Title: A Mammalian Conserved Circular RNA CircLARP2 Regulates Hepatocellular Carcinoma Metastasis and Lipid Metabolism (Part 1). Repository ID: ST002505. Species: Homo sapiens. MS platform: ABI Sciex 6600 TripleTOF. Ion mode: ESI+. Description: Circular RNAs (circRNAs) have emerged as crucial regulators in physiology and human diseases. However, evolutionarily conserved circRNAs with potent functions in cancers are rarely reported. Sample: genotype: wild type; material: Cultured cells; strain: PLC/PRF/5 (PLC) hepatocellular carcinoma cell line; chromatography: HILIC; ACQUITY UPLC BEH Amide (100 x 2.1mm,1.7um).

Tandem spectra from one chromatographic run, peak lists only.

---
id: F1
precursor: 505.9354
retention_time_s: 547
mzs: [46.063, 56.048, 70.063, 84.039, 86.091, 86.099, 115.082, 127.084, 129.096, 136.059, 136.069, 146.983, 184.074, 185.137, 206.046, 206.054, 222.028, 232.985, 354.072, 374.692, 377.035, 377.051, 377.068, 385.983, 386.019, 487.902, 488.057, 488.116]
intensities: [29, 29, 100, 29, 50, 29, 29, 29, 29, 79, 79, 79, 50, 29, 79, 50, 29, 29, 29, 29, 29, 79, 50, 100, 29, 50, 50, 50]

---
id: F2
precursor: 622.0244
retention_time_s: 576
mzs: [70.067, 120.080, 136.068, 175.122, 184.063, 195.088, 201.118, 206.051, 206.063, 291.137, 308.109, 477.966, 539.998, 540.031, 557.991, 558.027, 585.936, 603.968, 604.006, 613.349, 620.053, 620.078, 620.126, 622.025]
intensities: [1, 1, 1, 1, 1, 2, 2, 2, 1, 1, 1, 1, 2, 1, 1, 2, 1, 1, 1, 1, 2, 2, 2, 100]

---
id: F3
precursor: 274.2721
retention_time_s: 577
mzs: [83.057, 274.270]
intensities: [100, 100]

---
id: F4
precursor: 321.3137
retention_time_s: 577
mzs: [321.252]
intensities: [100]

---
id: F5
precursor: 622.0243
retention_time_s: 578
mzs: [70.061, 184.070, 195.094, 206.059, 229.108, 477.984, 539.991, 540.030, 558.007, 585.885, 620.053, 620.091, 620.130, 622.028]
intensities: [1, 1, 1, 1, 1, 1, 1, 1, 1, 1, 1, 2, 1, 100]

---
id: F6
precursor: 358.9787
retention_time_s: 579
mzs: [46.065, 87.099, 175.117, 184.067, 184.080, 185.076]
intensities: [25, 25, 25, 100, 50, 75]

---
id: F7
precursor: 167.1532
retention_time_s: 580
mzs: [80.053, 84.994, 167.150]
intensities: [50, 100, 50]

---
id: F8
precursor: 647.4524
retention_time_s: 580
mzs: [206.044, 647.460]
intensities: [25, 100]

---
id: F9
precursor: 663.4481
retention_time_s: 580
mzs: [136.069, 551.305, 551.368, 607.343, 607.377, 607.416, 663.440]
intensities: [33, 33, 33, 33, 100, 67, 67]

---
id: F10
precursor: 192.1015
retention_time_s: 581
mzs: [42.035, 58.998, 77.034, 86.989, 88.034, 88.042, 100.026, 100.999, 105.001, 106.069, 107.073, 121.085, 121.094, 133.065, 146.026, 150.093]
intensities: [53, 40, 13, 26, 13, 40, 100, 26, 40, 13, 13, 13, 26, 13, 26, 13]

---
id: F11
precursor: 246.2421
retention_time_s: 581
mzs: [57.030, 58.069, 69.070, 70.063, 71.082, 84.075, 88.077, 102.087, 106.081, 109.054, 175.109, 202.216, 228.224, 246.239]
intensities: [33, 67, 33, 33, 33, 33, 67, 33, 33, 33, 33, 33, 33, 100]

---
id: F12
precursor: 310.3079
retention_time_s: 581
mzs: [97.033, 101.063, 168.955, 168.968, 176.985, 251.110]
intensities: [50, 100, 50, 50, 50, 50]

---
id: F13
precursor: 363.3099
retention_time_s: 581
mzs: [59.992, 71.088, 184.933, 251.054]
intensities: [100, 100, 100, 100]

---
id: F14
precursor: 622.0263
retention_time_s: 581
mzs: [416.949, 477.974, 539.997, 540.030, 620.087, 620.108, 622.031]
intensities: [2, 2, 3, 3, 3, 3, 100]

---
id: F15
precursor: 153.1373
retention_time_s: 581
mzs: [96.066]
intensities: [100]

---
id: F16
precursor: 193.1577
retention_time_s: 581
mzs: [41.037, 101.019, 147.053]
intensities: [100, 100, 100]

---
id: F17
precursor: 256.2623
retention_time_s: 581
mzs: [256.253]
intensities: [100]

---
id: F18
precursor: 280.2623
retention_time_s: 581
mzs: [101.061, 149.012, 149.024, 150.021, 261.928, 274.264]
intensities: [20, 20, 100, 60, 20, 20]

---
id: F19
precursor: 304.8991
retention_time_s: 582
mzs: [86.099]
intensities: [100]

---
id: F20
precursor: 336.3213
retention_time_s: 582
mzs: [336.142]
intensities: [100]

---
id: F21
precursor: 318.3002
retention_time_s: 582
mzs: [58.065, 88.077, 270.274, 270.297, 282.248, 318.304]
intensities: [33, 33, 100, 33, 33, 33]

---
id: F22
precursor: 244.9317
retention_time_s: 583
mzs: [46.065, 85.061, 95.086, 97.019, 171.095]
intensities: [50, 50, 100, 50, 50]

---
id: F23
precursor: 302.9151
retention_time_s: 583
mzs: [70.062, 98.098, 103.114, 129.140, 242.912]
intensities: [100, 100, 100, 100, 100]

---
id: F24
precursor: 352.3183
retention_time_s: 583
mzs: [46.066, 57.069, 134.024, 134.031]
intensities: [50, 50, 100, 50]

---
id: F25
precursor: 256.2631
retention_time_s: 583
mzs: [88.070]
intensities: [100]

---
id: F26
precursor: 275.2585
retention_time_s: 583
mzs: [85.096, 128.949, 128.955, 257.273]
intensities: [50, 100, 50, 50]

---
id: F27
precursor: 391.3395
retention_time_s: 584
mzs: [71.085, 149.023, 167.032]
intensities: [50, 100, 25]

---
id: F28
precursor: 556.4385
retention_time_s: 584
mzs: [133.083, 327.198, 371.210]
intensities: [100, 100, 100]

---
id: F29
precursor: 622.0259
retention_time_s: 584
mzs: [540.023, 622.020]
intensities: [5, 100]

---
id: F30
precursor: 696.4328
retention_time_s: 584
mzs: [177.115, 622.020, 660.749, 678.897, 679.410]
intensities: [100, 50, 50, 50, 100]
